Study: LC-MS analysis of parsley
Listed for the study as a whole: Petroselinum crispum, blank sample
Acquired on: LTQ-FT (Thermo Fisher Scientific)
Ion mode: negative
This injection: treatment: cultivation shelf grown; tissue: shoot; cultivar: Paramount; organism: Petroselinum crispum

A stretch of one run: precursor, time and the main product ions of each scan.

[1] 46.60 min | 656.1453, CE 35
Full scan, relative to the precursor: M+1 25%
[457.258 | 0.04 / 593.226 | 0.25 / 594.247 | 1.00]

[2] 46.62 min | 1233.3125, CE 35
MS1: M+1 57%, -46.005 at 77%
[535.387 | 0.07 / 593.254 | 0.45 / 711.608 | 0.27 / 800.311 | 0.19 / 828.647 | 0.18 / 910.328 | 0.35 / 933.282 | 1.00 / 1191.259 | 0.08 / 1193.158 | 0.59 / 1213.049 | 0.59]

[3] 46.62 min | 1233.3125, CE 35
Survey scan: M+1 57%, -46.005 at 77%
[507.155 | 0.68 / 583.026 | 0.39 / 658.521 | 0.23 / 783.349 | 0.27 / 848.459 | 0.60 / 926.497 | 0.76 / 1077.771 | 1.00 / 1204.511 | 0.17]

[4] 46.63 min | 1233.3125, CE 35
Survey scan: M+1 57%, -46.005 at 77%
[531.202 | 0.35 / 706.222 | 0.38 / 805.281 | 0.21 / 922.545 | 0.78 / 966.189 | 1.00 / 1073.000 | 0.24 / 1185.183 | 0.94 / 1190.749 | 0.53 / 1203.393 | 0.65 / 1216.245 | 0.98]

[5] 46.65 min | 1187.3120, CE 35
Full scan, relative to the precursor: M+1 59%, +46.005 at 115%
[375.417 | 0.20 / 599.450 | 0.15 / 694.350 | 0.75 / 892.428 | 0.47 / 893.364 | 0.87 / 1066.364 | 1.00 / 1111.652 | 0.51]

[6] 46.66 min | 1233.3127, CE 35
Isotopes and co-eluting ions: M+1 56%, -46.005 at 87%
[640.114 | 0.59 / 670.360 | 0.70 / 689.585 | 0.51 / 863.489 | 0.56 / 983.223 | 1.00 / 995.352 | 0.28 / 1104.422 | 0.28 / 1173.731 | 0.56 / 1216.766 | 0.57 / 1217.830 | 0.58]

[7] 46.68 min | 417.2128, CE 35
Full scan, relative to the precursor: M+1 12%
[371.291 | 1.00]

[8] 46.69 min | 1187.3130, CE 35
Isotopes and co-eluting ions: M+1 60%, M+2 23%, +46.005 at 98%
[845.669 | 0.31 / 860.552 | 0.62 / 891.326 | 1.00 / 894.249 | 0.78 / 964.451 | 0.81]

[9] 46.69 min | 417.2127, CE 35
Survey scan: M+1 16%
[371.204 | 1.00]

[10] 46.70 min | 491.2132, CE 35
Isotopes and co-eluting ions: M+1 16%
[157.034 | 0.15 / 174.967 | 0.33 / 285.200 | 0.27 / 286.155 | 0.51 / 287.168 | 0.15 / 315.339 | 0.24 / 429.286 | 0.37 / 431.410 | 0.51 / 444.286 | 0.21 / 473.394 | 1.00]

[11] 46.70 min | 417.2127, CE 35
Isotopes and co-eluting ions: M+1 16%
[131.073 | 0.18 / 148.954 | 0.58 / 160.931 | 0.20 / 191.141 | 0.30 / 220.912 | 0.16 / 250.794 | 0.30 / 293.277 | 0.38 / 310.977 | 0.16 / 372.287 | 1.00 / 401.092 | 0.17]

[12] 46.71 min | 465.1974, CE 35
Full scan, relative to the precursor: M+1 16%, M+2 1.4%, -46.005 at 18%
[303.198 | 0.19 / 311.232 | 0.17 / 346.230 | 0.08 / 404.915 | 0.10 / 406.236 | 0.08 / 412.827 | 0.06 / 420.069 | 1.00 / 422.490 | 0.21 / 447.328 | 0.08 / 448.439 | 0.07]

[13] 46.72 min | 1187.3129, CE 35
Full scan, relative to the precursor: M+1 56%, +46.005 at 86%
[502.430 | 0.04 / 593.262 | 1.00 / 736.499 | 0.03 / 739.195 | 0.04 / 894.233 | 0.03 / 917.588 | 0.06 / 1126.538 | 0.02 / 1144.530 | 0.04 / 1170.446 | 0.08 / 1171.603 | 0.08]

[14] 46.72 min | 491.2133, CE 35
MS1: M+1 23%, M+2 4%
[157.011 | 0.28 / 175.064 | 0.34 / 285.200 | 0.53 / 285.981 | 0.59 / 315.169 | 0.50 / 373.386 | 0.23 / 429.356 | 0.55 / 431.356 | 0.92 / 455.332 | 0.24 / 473.272 | 1.00]

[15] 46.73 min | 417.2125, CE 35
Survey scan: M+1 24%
[142.868 | 0.40 / 148.920 | 1.00 / 160.799 | 0.25 / 191.196 | 0.38 / 221.008 | 0.33 / 250.972 | 0.39 / 293.140 | 0.29 / 372.160 | 0.23 / 372.914 | 0.31 / 401.363 | 0.32]

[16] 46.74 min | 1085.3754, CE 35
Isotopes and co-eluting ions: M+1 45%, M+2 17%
[451.284 | 0.56 / 491.464 | 0.43 / 617.507 | 0.76 / 779.134 | 0.37 / 801.269 | 0.36 / 909.572 | 0.25 / 923.430 | 0.25 / 1041.256 | 1.00 / 1049.464 | 0.32 / 1066.935 | 0.66]

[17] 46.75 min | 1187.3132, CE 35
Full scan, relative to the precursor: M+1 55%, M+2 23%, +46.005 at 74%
[549.970 | 0.23 / 593.300 | 1.00 / 617.369 | 0.38 / 628.308 | 0.33 / 768.313 | 0.19 / 887.428 | 0.37 / 1022.397 | 0.36 / 1139.649 | 0.26 / 1155.707 | 0.92 / 1170.304 | 0.28]

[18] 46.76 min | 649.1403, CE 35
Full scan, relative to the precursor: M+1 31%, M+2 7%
[347.031 | 0.42 / 399.079 | 0.28 / 455.546 | 0.29 / 517.157 | 1.00 / 527.295 | 0.30 / 547.180 | 0.42 / 589.443 | 0.42 / 605.186 | 0.88 / 613.340 | 0.39 / 631.454 | 0.58]

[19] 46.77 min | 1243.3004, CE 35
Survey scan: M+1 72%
[354.154 | 0.24 / 421.930 | 0.26 / 442.434 | 0.17 / 499.720 | 0.54 / 565.544 | 0.20 / 590.575 | 0.56 / 646.077 | 0.52 / 647.262 | 0.23 / 1022.423 | 1.00 / 1079.472 | 0.33]

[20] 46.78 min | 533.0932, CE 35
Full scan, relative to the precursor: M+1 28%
[283.300 | 0.11 / 310.227 | 0.04 / 401.379 | 0.27 / 403.028 | 0.06 / 419.069 | 0.07 / 429.204 | 0.13 / 430.182 | 0.27 / 489.231 | 1.00 / 503.502 | 0.07 / 515.042 | 0.14]

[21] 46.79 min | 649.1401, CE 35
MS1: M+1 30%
[605.178 | 1.00]

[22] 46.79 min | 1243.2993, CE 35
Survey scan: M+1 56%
[364.361 | 0.34 / 396.794 | 0.44 / 451.057 | 0.15 / 585.254 | 0.35 / 631.340 | 0.38 / 646.260 | 0.82 / 647.570 | 0.17 / 649.133 | 1.00 / 1019.531 | 0.14 / 1200.218 | 0.20]

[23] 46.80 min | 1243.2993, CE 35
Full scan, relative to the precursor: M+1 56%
[467.553 | 0.32 / 536.276 | 0.54 / 617.628 | 0.84 / 624.117 | 0.41 / 647.117 | 0.48 / 991.212 | 0.68 / 1120.572 | 0.59 / 1123.033 | 0.43 / 1195.302 | 0.34 / 1199.493 | 1.00]

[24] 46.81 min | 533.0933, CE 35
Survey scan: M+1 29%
[278.956 | 0.10 / 343.109 | 0.08 / 371.241 | 0.10 / 400.183 | 0.40 / 430.161 | 0.60 / 470.168 | 0.13 / 489.201 | 1.00 / 491.131 | 0.11 / 501.028 | 0.09 / 514.474 | 0.30]

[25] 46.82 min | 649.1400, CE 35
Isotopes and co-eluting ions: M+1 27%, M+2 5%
[517.984 | 0.02 / 548.354 | 0.03 / 588.492 | 0.02 / 590.449 | 0.03 / 606.180 | 1.00 / 631.462 | 0.07 / 632.413 | 0.14]

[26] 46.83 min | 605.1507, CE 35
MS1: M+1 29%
[269.126 | 0.05 / 545.239 | 1.00 / 563.244 | 0.36]

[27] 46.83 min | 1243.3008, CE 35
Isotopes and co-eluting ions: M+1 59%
[593.124 | 0.32 / 605.128 | 1.00 / 662.915 | 0.29 / 931.205 | 0.40 / 1025.268 | 0.29 / 1081.576 | 0.37 / 1163.061 | 0.26 / 1199.225 | 0.82 / 1207.857 | 0.25 / 1225.406 | 0.87]

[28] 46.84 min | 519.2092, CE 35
[285.295 | 0.08 / 298.873 | 0.07 / 314.166 | 0.13 / 315.100 | 0.11 / 357.425 | 0.27 / 443.247 | 0.18 / 473.195 | 1.00 / 474.211 | 0.08 / 489.147 | 0.10 / 501.517 | 0.33]

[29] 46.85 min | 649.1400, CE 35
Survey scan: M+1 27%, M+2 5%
[315.229 | 0.06 / 341.188 | 0.06 / 573.354 | 0.06 / 591.332 | 0.11 / 606.585 | 0.17 / 607.276 | 1.00 / 609.310 | 0.05 / 615.276 | 0.20 / 632.411 | 0.09 / 633.365 | 0.65]

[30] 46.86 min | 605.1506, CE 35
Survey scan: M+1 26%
[269.128 | 0.05 / 545.244 | 1.00 / 563.219 | 0.37]
